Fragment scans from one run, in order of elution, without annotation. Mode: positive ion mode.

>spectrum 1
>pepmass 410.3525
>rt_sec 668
#Mass|abundance
98.0935|68
101.0545|71
109.0680|95
109.0991|59
128.1028|100
132.9893|59
140.1050|71
152.1090|71
241.1155|78
266.2885|90
283.9517|81
308.3280|80
320.8552|59
322.3184|63
334.3188|66
341.2006|59
348.3146|97
363.1876|64
366.3348|78
371.1649|66
378.3322|66
407.1940|59
407.8207|64
408.1848|83
408.3233|80

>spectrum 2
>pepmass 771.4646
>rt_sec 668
#Mass|abundance
109.0742|22
143.1032|25
158.9630|54
161.1318|20
173.0775|23
204.0846|20
226.9526|100
355.2514|21
362.9253|41
372.1630|24
401.2999|28
430.9063|46
436.9386|21
438.5000|20
450.3270|21
456.8374|20
521.9303|23
566.8813|20
586.4790|20
586.9418|30
634.8757|29
724.7292|23
752.5951|21
768.6386|21
769.1924|20
769.4471|30
769.4816|29
769.5317|24

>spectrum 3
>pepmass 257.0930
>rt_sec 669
#Mass|abundance
129.0509|100
173.1197|76
189.0755|78
191.0097|82
199.1423|80
239.1528|70
255.1149|82

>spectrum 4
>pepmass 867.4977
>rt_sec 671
#Mass|abundance
158.9667|3
226.9491|5
233.9782|3
241.0725|3
362.9378|4
388.8531|3
430.9084|7
438.5036|12
454.5141|3
533.2526|5
534.2757|3
588.2451|4
592.2607|5
593.2736|9
594.2758|6
634.8773|4
798.4819|3
799.5319|100
799.8867|3
800.5430|42
801.5412|9
802.5132|4
802.5499|6
821.5086|5
830.3107|4
847.3816|3
864.5173|4
865.6067|3

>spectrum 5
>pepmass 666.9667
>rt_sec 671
#Mass|abundance
133.0858|63
134.0980|37
136.1122|100
158.9728|42
159.9720|54
177.0539|42
181.1288|46
226.9536|37
283.2611|67
292.2347|37
301.2190|82
311.2951|71
362.9294|100
377.8558|37
382.1466|37
430.9167|62
458.9546|42
494.5643|39
497.1924|37
602.6538|48
651.4543|37
658.4698|62
663.4324|87
664.4144|88
664.4351|51
664.4434|51
664.9490|40
665.4331|50

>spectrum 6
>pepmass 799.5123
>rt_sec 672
#Mass|abundance
135.1231|42
223.1411|35
226.9504|100
264.2422|37
322.3079|38
362.9211|37
375.2502|60
425.2903|37
456.8589|41
498.9009|54
660.8135|40
660.9772|38
688.4990|39
796.5914|49
797.5741|46

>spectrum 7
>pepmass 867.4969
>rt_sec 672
#Mass|abundance
129.9839|3
166.9768|4
226.9543|3
324.1900|3
378.3316|3
430.9052|8
438.4986|4
439.5110|5
455.3011|5
480.5461|4
495.5825|3
520.2451|6
521.3170|4
533.2496|12
560.2800|3
561.2897|3
566.8824|6
592.2575|9
593.2759|21
594.2753|7
660.8033|4
702.8555|3
799.5337|100
800.5335|72
801.5330|19
802.5478|6
821.5095|13
865.5963|7

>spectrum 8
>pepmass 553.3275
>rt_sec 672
#Mass|abundance
124.0892|7
142.9748|6
215.0930|6
226.9566|5
247.9936|6
267.2035|5
271.3150|6
278.2793|8
279.2662|5
282.3034|5
376.3445|5
404.3039|6
425.2164|5
441.2178|13
442.2207|6
477.3274|5
480.1927|6
482.2545|6
497.2793|100
498.2842|16
499.2888|13
508.5443|17
509.5414|8
533.4697|5
550.3796|5
550.6175|9
551.3568|69
551.6317|10

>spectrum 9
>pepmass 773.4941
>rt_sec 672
#Mass|abundance
107.0695|8
119.0860|7
158.9618|14
169.1259|7
226.9513|25
243.0820|10
247.1732|8
260.9424|8
263.2396|8
331.3420|8
336.9482|10
337.2757|10
380.3003|9
430.9109|15
493.2815|39
494.2764|18
498.8946|13
519.2803|14
521.3031|14
566.8884|16
634.8814|10
635.9175|9
709.4674|11
770.5770|14
771.4843|100
771.5752|8
771.6845|8
771.8538|9

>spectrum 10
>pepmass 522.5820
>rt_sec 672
#Mass|abundance
127.1473|51
131.1231|62
142.9425|55
180.1764|49
184.8895|50
218.9248|47
223.1441|59
227.2116|60
253.8763|52
254.2411|43
270.3118|49
284.3142|67
330.8676|48
341.1183|44
354.3632|42
357.1485|52
371.1695|50
385.1948|45
388.8488|43
416.4225|56
455.3109|44
456.8547|63
461.2852|48
463.3134|44
490.4212|47
504.2977|43
520.4358|49
520.5826|100

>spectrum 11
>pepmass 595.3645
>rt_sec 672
#Mass|abundance
155.0688|13
164.9268|18
186.0906|14
199.0902|21
210.9241|14
219.1015|17
250.2553|13
252.8787|12
264.2642|12
265.2746|13
362.9173|21
366.4074|16
367.1621|12
441.2195|24
442.2131|14
464.5137|13
497.2816|100
498.2906|18
499.2873|15
525.2882|47
526.2952|17
539.6003|12
557.8143|13
562.8834|14
563.3698|12
566.3403|14
593.3746|13
593.6536|13

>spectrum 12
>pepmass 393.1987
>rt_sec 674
#Mass|abundance
93.1184|62
158.9645|80
186.8901|64
192.0980|62
226.9521|100
277.1392|65
320.2932|61
326.3121|56
391.1814|50
391.2858|59
391.3763|62

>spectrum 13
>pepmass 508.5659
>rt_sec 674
#Mass|abundance
111.1210|35
142.0652|36
147.1120|30
158.9670|27
169.0953|30
214.1140|28
215.0906|32
226.9499|39
227.1282|34
227.1942|27
254.2862|54
276.3380|28
284.2915|41
284.3250|29
308.8919|28
337.1463|27
388.2525|27
423.4547|29
437.2346|48
439.1519|32
441.2980|66
442.2968|27
442.3566|34
469.3284|100
496.8251|31
505.2357|28
505.2969|39
505.5407|28

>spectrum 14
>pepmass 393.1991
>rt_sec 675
#Mass|abundance
134.1095|23
158.9617|100
159.9711|27
173.1222|18
209.0965|18
209.1511|19
218.1394|17
226.9527|80
227.1637|18
270.3162|20
315.1629|19
316.7938|22
326.9481|25
349.2780|25
350.2729|18
352.0780|22
355.2105|23
390.2070|21
390.2345|18
391.1615|28
391.1931|36
391.2526|12

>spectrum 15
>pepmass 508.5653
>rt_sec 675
#Mass|abundance
155.0739|33
189.0206|26
199.0939|26
213.1826|25
230.1037|31
254.2855|28
265.9688|33
297.9886|36
301.2060|25
371.1659|33
373.1854|29
375.8043|25
381.2950|35
384.7069|28
439.1426|28
441.2715|28
441.2964|35
442.2175|25
469.3299|100
470.3267|87
474.3191|38
478.2194|28
485.2521|25
505.2882|25
506.1968|34
506.4596|27
506.5693|61
506.6581|26

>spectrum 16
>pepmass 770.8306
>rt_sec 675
#Mass|abundance
108.0851|17
122.0971|34
151.1485|22
226.9511|100
252.1449|14
294.9935|18
361.2449|17
362.9236|32
383.2718|17
401.9465|15
430.9117|36
437.3885|16
496.9305|22
498.9014|35
499.9119|14
548.3461|19
566.9075|28
567.3688|15
634.8707|22
636.4314|16
638.6107|16
662.8413|16
699.4983|17
702.8491|17
703.8429|16
704.8359|18
767.5123|20
770.8314|16

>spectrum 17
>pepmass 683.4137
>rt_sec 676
#Mass|abundance
169.0739|43
185.0790|40
200.1122|43
252.8714|38
269.2141|44
280.8945|39
294.1765|38
320.8655|38
362.9317|67
363.3314|52
369.2007|38
377.2479|38
407.7601|44
442.3128|52
544.3536|38
547.9442|42
548.4583|62
551.3176|39
585.3608|44
589.4173|39
599.2276|38
613.3382|60
614.3859|61
660.8176|45
679.4838|40
680.4055|44
681.4376|57
681.4805|100

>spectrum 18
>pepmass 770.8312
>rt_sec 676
#Mass|abundance
158.9655|30
193.0804|18
209.0471|18
226.9532|100
229.2075|20
231.1944|18
252.8654|17
260.2352|23
281.0513|18
294.8733|22
296.9479|18
329.0018|21
353.2583|20
362.9249|50
430.9122|65
491.2478|20
492.2512|18
498.8995|30
567.8827|25
601.3047|18
634.8686|18
636.5540|17
645.7912|18
699.5396|17
702.8609|18
736.9686|18
767.5449|26
768.7262|22

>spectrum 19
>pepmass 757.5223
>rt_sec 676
#Mass|abundance
123.1155|12
128.9556|11
265.9618|15
289.1835|13
306.9385|12
343.1977|12
430.9081|17
454.9375|13
469.3510|13
488.7734|11
550.7620|16
556.8784|11
574.5322|12
594.5015|12
637.4481|12
670.4759|12
684.2485|11
696.3436|17
697.3831|13
697.4829|12
711.3719|20
712.3801|100
712.6866|12
713.3778|35
714.3829|15
736.6877|14
755.4592|40
755.8198|13

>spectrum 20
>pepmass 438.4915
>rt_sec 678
#Mass|abundance
96.0856|92
154.1534|71
166.0216|58
173.0751|69
183.1052|66
186.2211|60
203.1422|81
214.2620|63
215.2600|68
226.9539|61
232.9778|56
243.2902|58
243.9425|65
270.3130|63
406.2234|100
435.7421|77

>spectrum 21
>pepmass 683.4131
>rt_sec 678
#Mass|abundance
57.9062|57
137.1108|47
171.0780|47
216.9858|48
229.1358|43
239.0929|61
254.7748|62
310.9130|44
317.2759|57
325.0725|44
362.9323|84
379.9147|42
415.8018|63
430.9280|47
447.9026|49
494.5706|53
548.4714|73
567.8812|42
582.9044|49
612.3469|44
615.3745|52
618.4915|61
636.3046|45
679.4225|45
679.6456|54
680.9849|45
681.4207|64
681.4877|100

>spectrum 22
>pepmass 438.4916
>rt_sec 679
#Mass|abundance
139.9359|65
176.9853|58
185.8820|73
214.2535|53
215.2511|54
232.9841|62
243.2877|49
259.0849|55
265.9628|46
268.2983|100
301.1168|46
326.9091|58
353.0988|45
370.8253|51
371.1605|37
371.2355|45
377.3150|60
379.3784|56
401.0021|49
420.2294|50
423.2580|55
435.8174|53

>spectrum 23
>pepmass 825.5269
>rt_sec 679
#Mass|abundance
82.0690|30
158.9697|36
209.0403|28
216.9890|30
226.9528|100
265.9623|33
269.7150|25
304.2573|25
311.1977|22
336.9306|23
388.8607|27
413.1606|22
430.8872|43
430.9260|26
494.5638|27
520.2963|21
547.8299|25
550.3248|22
556.8618|22
692.8282|22
727.5308|26
742.6445|22
755.4538|22
755.5047|26
776.5514|27
795.4661|24
820.5038|22
823.5734|27

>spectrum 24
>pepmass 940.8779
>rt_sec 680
#Mass|abundance
158.1550|11
200.9500|9
223.1535|11
226.9491|44
232.9264|10
244.0858|9
245.9456|9
265.9693|25
268.9670|9
303.9449|11
362.9296|16
381.2258|9
394.8961|11
411.8105|9
430.9176|9
469.9394|9
494.5657|100
495.5670|35
496.5767|17
504.8477|9
522.5926|13
566.8828|13
632.9213|9
634.8802|10
702.8810|13
802.8025|10
816.5636|10
869.5616|11

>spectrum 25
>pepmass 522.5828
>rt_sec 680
#Mass|abundance
122.0933|38
184.8899|39
226.9538|44
252.8785|29
268.2914|34
270.3158|100
282.3145|31
306.0020|31
311.0462|29
320.8572|51
320.9554|30
325.3021|30
336.0831|31
384.1841|31
388.3220|33
403.3688|33
407.2066|32
430.9320|33
455.1551|32
455.3127|74
464.5213|34
481.2727|37
485.3017|37
485.7867|34
503.3065|40
519.3970|34
519.8428|37
520.5783|99

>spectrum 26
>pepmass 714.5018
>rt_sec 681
#Mass|abundance
129.9862|41
141.0420|45
158.9673|87
189.9960|34
226.9471|97
242.2915|33
257.0670|32
262.8686|33
265.9527|38
269.2049|33
357.2503|41
362.9302|44
375.9395|32
401.9341|35
417.2558|40
425.2208|33
439.1427|35
468.1714|38
507.4290|32
513.3459|33
556.3867|34
575.5137|40
671.9933|46
682.9336|47
699.4570|34
699.7805|43
711.4315|100
712.4422|72

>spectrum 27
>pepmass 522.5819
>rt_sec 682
#Mass|abundance
97.1007|28
109.0763|37
188.1022|29
218.9189|34
262.2535|27
270.2735|28
311.7519|28
320.8616|49
330.8492|62
332.8725|32
392.0685|27
400.1010|28
402.3681|40
453.1729|27
456.3136|38
456.8383|27
465.5350|44
478.5543|33
485.2868|49
493.5686|29
518.3308|29
519.2786|32
519.3713|43
520.3364|29
520.3698|49
520.4466|39
520.4843|32
520.5790|100

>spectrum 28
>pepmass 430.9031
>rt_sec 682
#Mass|abundance
74.8809|13
108.8914|8
127.0351|11
137.0967|7
138.0558|7
147.1164|7
158.0120|9
158.9637|29
165.0893|8
184.8909|10
197.9841|9
226.9523|100
227.9621|7
252.8752|9
294.9435|10
311.2964|9
320.0751|7
359.1974|7
367.1964|8
389.1774|9
397.2597|10
414.1634|9
415.2543|8
428.2257|9
428.2699|11
428.3093|9
429.2660|12
429.3205|22

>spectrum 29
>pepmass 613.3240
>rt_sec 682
#Mass|abundance
138.1145|32
147.0658|71
149.0408|32
171.0205|45
198.9795|33
217.1116|41
222.0780|33
225.0418|37
226.9532|38
241.1001|35
267.0083|63
272.2534|45
281.0468|35
283.3248|39
321.2939|35
327.9706|35
342.2145|33
349.1784|33
355.0727|71
356.0719|92
371.1465|33
393.2043|36
450.3476|51
577.1472|35
594.4216|39
610.1824|51
611.1795|100
611.6059|55

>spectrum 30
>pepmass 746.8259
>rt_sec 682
#Mass|abundance
142.9343|2
158.9640|3
174.9363|3
242.9268|3
311.2531|3
313.1555|3
315.0779|5
339.1033|2
340.9639|3
341.0447|3
343.2240|2
425.2861|3
507.8680|3
519.3149|2
521.2442|4
545.5763|3
631.4338|2
654.3575|2
683.4448|3
693.3412|7
694.3537|3
709.3805|100
710.3835|30
711.3853|8
712.3835|2
744.4293|3
744.5430|4
744.8250|5

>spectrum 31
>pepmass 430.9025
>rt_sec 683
#Mass|abundance
90.9740|8
129.9874|9
133.0836|9
149.0217|10
158.9639|16
165.0984|10
184.8928|9
187.1130|9
200.0987|8
205.1152|9
226.9504|100
227.9491|7
265.1032|8
267.9657|7
294.9391|8
298.3119|8
303.0709|9
311.2958|9
365.2432|11
375.3958|7
415.2523|16
415.2989|8
428.2305|8
428.3870|8
429.1733|14
429.2762|12
429.3192|48
429.3741|18

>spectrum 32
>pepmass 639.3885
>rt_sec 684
#Mass|abundance
122.0956|53
129.9886|37
158.9668|40
197.9681|25
202.0856|31
209.0362|32
226.9448|28
231.0983|23
261.1283|26
265.9672|26
284.2676|24
296.9043|24
297.1855|33
312.3395|28
314.3370|25
345.3183|28
411.2248|26
492.5309|24
569.3100|56
570.3143|43
576.1254|25
587.3095|25
628.9865|31
635.4936|69
636.4294|100
637.1134|25
637.4288|64
637.5032|47

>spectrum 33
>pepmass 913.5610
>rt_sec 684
#Mass|abundance
196.9104|22
226.9549|58
232.9171|14
259.1327|14
265.9650|18
270.9517|14
270.9975|18
327.1643|14
330.1698|13
351.9663|13
362.9329|13
430.9200|16
467.3669|13
469.3391|20
470.3317|23
487.3328|14
494.5672|100
495.5699|100
517.2859|14
533.5945|13
564.4435|13
632.3801|14
657.3481|20
658.4836|15
659.3603|24
659.4134|14
721.4020|13
751.5247|14

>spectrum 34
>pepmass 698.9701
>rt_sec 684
#Mass|abundance
158.9643|27
218.9163|14
226.9518|100
265.9529|16
271.0860|25
284.2777|12
294.9391|21
311.2949|17
336.2585|13
362.9309|43
417.2968|17
430.9124|89
431.9223|16
549.5590|12
566.8820|44
616.4811|13
634.8768|34
635.4904|13
664.4365|17
669.9678|15
696.3239|13
696.4717|19
696.5076|30
696.5994|14
696.6576|14
696.7914|13
697.4210|14
697.4554|20

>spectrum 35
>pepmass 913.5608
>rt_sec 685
#Mass|abundance
125.1160|8
226.9521|38
265.9697|8
300.9892|8
313.2903|7
342.1566|10
469.3345|14
480.4907|8
492.1915|7
494.5677|100
495.5713|40
496.5709|16
497.3105|11
559.2363|8
580.2705|7
581.2633|7
657.3405|11
658.4028|8
659.3690|13
685.3504|7
705.8365|7
773.5073|12
775.5235|15
847.3197|9
847.5167|8
875.0844|8
897.6708|9
911.5730|11

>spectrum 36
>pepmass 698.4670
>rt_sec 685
#Mass|abundance
157.0632|19
158.9659|19
173.1566|16
185.1395|14
226.9514|100
265.9630|14
291.8918|14
305.1711|16
305.2441|14
311.2923|17
325.0515|17
330.1631|16
362.9200|26
362.9689|16
378.3077|15
430.9150|49
462.8479|16
469.2649|29
508.5789|15
566.8904|51
653.1839|17
663.5758|18
691.3447|17
694.7975|19
696.0046|17
696.4089|23
696.6023|16
696.6505|20

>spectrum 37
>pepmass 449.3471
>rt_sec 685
#Mass|abundance
122.9659|81
149.0255|59
154.0276|88
192.9403|85
199.9892|100
226.9572|75
242.9213|59
243.9463|97
310.8363|61
375.0995|90
381.2959|63
404.0970|81
407.1753|59
446.3000|92
446.7919|80
447.1371|66
447.2235|53
447.2873|64
447.7770|71

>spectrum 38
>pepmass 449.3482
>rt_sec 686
#Mass|abundance
90.9745|28
122.1028|29
127.0383|35
149.0231|29
158.9687|33
217.1014|32
226.9520|65
228.2373|27
242.9304|66
243.0619|31
243.9439|70
244.9427|28
311.9298|30
320.8575|29
343.3407|35
381.3072|37
393.2120|48
394.2100|27
414.2230|30
429.2383|27
444.3447|29
445.2242|33
446.2938|70
446.3271|30
446.7935|30
447.2224|46
447.2771|100
447.3409|30

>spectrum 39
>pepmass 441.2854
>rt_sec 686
#Mass|abundance
133.9813|10
158.1557|8
184.8857|10
186.2222|10
214.2605|9
226.2631|10
226.9520|10
243.1271|12
255.2530|9
271.1301|9
275.1126|9
289.1758|8
293.7286|8
303.1696|9
304.9811|9
314.6952|8
319.1878|10
337.1222|12
350.0033|10
351.9756|11
373.1916|10
392.9545|9
437.2373|10
438.2415|36
438.5052|100
439.2379|10
439.3414|16
439.5103|96

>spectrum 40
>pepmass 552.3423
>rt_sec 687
#Mass|abundance
142.9400|36
173.1259|34
216.9314|38
226.9592|49
259.0768|35
282.9821|38
303.1488|35
418.9309|33
444.2063|35
464.5198|65
475.2805|40
481.2657|77
483.2762|57
483.3762|38
488.2497|36
493.5588|33
503.2467|55
508.5373|51
510.5842|37
512.9974|38
527.2949|48
549.3193|34
549.3539|47
549.4173|33
550.1453|60
550.5388|35
550.5963|52
550.6322|100

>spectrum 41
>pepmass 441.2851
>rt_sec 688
#Mass|abundance
111.0414|5
156.0747|5
159.9674|4
185.1151|5
214.2495|4
255.2935|6
265.9803|5
284.1307|5
301.1482|5
334.2550|5
339.1924|6
370.2895|5
371.1709|5
373.1750|5
395.3119|4
398.9806|4
399.2476|5
437.3815|6
438.1935|6
438.2352|22
438.5047|100
439.2371|10
439.3062|4
439.3441|4
439.3900|4
439.5072|60

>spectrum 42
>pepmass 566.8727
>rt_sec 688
#Mass|abundance
90.9785|16
97.0971|16
122.1024|13
158.9646|55
226.9513|66
237.2199|12
254.2827|14
257.2305|12
279.1907|17
282.3174|18
284.2884|11
294.9406|21
315.1497|13
362.9276|100
430.9205|31
502.4485|11
520.5809|16
522.5419|19
524.6002|15
530.8179|16
534.3499|12
545.5179|12
549.4901|12
563.3619|11
564.3643|12
564.4274|12
564.6300|14
565.3655|12

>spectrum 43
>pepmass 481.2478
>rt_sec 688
#Mass|abundance
118.0765|44
189.0759|48
189.1252|39
226.9538|38
254.2516|36
256.2675|64
256.3057|36
270.3269|36
307.2330|36
308.1791|39
314.0801|33
331.1766|52
433.3618|32
434.3442|56
441.2987|72
442.2998|100
443.3075|31
462.4959|32
478.2426|32
478.4235|31
479.2592|31
479.3269|33
479.4533|37

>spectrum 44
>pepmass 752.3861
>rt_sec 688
#Mass|abundance
135.0796|11
158.9672|8
209.0453|10
215.0470|9
226.9532|15
227.2004|10
283.0649|8
315.9487|8
377.1068|10
378.3174|12
430.9235|10
471.3302|8
543.2889|8
673.5748|12
684.4390|15
693.3828|8
694.3561|17
708.4408|9
709.3817|100
710.3817|44
711.3821|76
712.3882|40
713.5618|8
714.3914|9
748.4109|9
748.4980|8
749.5219|50
750.5272|54

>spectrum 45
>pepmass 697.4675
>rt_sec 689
#Mass|abundance
158.9620|12
183.0566|12
185.1332|12
226.9539|28
231.2156|11
241.0625|11
243.1731|11
285.2447|17
362.9298|15
371.2304|12
430.7659|11
430.9092|25
430.9683|13
441.2458|15
442.2415|14
448.2975|12
469.2770|100
470.2813|21
471.2838|13
497.2963|21
497.3215|15
498.9039|19
606.2637|12
631.8177|12
655.3294|11
693.4755|15
695.4225|20
695.4987|12

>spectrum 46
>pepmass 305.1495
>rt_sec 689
#Mass|abundance
159.9893|39
288.1658|45
302.9939|31
303.1092|100
303.1397|38

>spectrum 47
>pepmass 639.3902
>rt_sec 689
#Mass|abundance
110.0261|37
142.9603|44
226.9462|41
268.9693|40
283.2979|37
297.1435|35
311.2898|36
331.1786|42
365.1014|34
367.0777|35
391.1189|34
402.9399|35
431.9191|38
491.3553|33
505.9452|38
528.3239|38
550.2715|44
569.3119|88
570.3226|59
571.3187|43
573.0611|44
573.4327|42
606.4254|37
606.6655|36
636.4137|100
637.3445|60
637.4006|38
637.4364|62

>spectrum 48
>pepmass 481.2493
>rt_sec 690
#Mass|abundance
156.1361|23
158.9614|23
159.9616|23
211.1674|22
215.0839|46
217.0967|21
256.2917|21
277.0155|21
281.9329|22
286.3073|23
307.1931|26
323.3624|20
337.2327|27
339.8619|22
345.0216|20
359.1178|25
364.9037|25
395.0133|24
395.1280|21
414.2804|23
433.3017|24
439.2377|21
441.2951|100
442.2968|24
443.3013|24
463.4756|21
478.7496|24
479.2486|44

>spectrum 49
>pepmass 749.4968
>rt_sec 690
#Mass|abundance
118.1170|13
158.9614|29
226.9555|25
228.1963|12
320.8621|14
326.2389|12
390.3085|11
422.2371|13
430.9126|15
581.4480|13
608.5494|12
611.2379|11
616.3938|15
632.4684|11
680.4744|22
680.6082|11
683.4196|18
684.4255|11
709.3754|72
710.3803|60
711.3729|34
712.3925|16
745.8378|12
746.5627|16
746.8470|100
747.5000|13
747.5521|14
747.8423|59

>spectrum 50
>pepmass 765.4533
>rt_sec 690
#Mass|abundance
156.9828|7
158.9649|14
183.1024|7
211.2195|6
226.9499|28
232.0880|6
320.8478|7
347.2469|6
352.8134|6
430.9191|16
469.2711|10
494.5484|6
494.5742|7
497.3113|7
498.9011|15
506.5676|8
509.2722|6
559.9213|8
697.4821|100
698.4829|36
699.3766|6
699.4922|19
701.3911|8
741.9803|7
761.4572|6
761.5410|10
762.8477|6
763.5309|10

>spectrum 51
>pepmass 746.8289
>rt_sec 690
#Mass|abundance
133.0993|15
142.9419|15
158.9642|16
164.9227|15
184.8868|17
226.9538|28
232.9043|15
252.8813|16
285.2371|18
301.1571|15
306.9037|14
346.7909|14
372.2088|17
439.3295|19
472.9222|14
494.5677|21
659.4423|15
668.4009|15
677.4199|15
679.3898|14
704.5599|16
709.3828|100
710.3818|62
711.3831|30
727.6355|15
730.5750|14
744.8157|36
744.8889|17

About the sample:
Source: Cyanobacteria
MS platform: maXis
Study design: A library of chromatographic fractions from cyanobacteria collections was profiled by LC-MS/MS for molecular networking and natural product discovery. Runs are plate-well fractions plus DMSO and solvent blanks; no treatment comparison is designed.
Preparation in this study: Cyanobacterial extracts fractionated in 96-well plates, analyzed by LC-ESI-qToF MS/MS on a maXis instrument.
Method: LC-ESI-qToF MS/MS, maXis
Project: Cyanobacteria
MassIVE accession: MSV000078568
